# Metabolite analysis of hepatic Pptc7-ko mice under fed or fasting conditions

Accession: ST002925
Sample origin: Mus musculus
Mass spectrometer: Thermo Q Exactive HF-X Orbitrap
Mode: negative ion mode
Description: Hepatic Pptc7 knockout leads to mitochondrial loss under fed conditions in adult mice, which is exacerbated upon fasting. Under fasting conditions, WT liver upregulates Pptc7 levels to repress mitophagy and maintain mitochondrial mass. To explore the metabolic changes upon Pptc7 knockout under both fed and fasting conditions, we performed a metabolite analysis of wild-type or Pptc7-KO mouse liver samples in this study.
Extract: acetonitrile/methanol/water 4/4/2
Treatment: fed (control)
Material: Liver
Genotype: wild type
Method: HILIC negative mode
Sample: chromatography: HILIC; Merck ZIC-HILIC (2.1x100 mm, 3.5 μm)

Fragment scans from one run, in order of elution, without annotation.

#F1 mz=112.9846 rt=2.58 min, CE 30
INTENSE (over 20%)	68.9946
MODERATE (5 to 20%)	112.9845

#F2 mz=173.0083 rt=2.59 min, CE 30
INTENSE (over 20%)	154.9465

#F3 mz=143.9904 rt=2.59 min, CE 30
INTENSE (over 20%)	61.9872
MODERATE (5 to 20%)	62.0616

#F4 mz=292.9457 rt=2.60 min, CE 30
INTENSE (over 20%)	274.8808, 232.9244

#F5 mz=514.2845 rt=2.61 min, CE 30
INTENSE (over 20%)	514.2844
FAINT (up to 5%)	513.5270

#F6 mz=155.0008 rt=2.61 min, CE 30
INTENSE (over 20%)	59.0128

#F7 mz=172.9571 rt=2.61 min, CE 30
INTENSE (over 20%)	154.9465
MODERATE (5 to 20%)	172.9572

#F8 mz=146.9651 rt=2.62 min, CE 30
INTENSE (over 20%)	61.9872
MODERATE (5 to 20%)	57.9745

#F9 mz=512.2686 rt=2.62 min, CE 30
INTENSE (over 20%)	512.2686

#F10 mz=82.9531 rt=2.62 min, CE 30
INTENSE (over 20%)	82.9531
FAINT (up to 5%)	66.9581

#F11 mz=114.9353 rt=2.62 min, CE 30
INTENSE (over 20%)	114.9353
FAINT (up to 5%)	72.0080, 71.0492, 71.0240

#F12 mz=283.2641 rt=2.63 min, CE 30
INTENSE (over 20%)	283.2642
FAINT (up to 5%)	283.1108
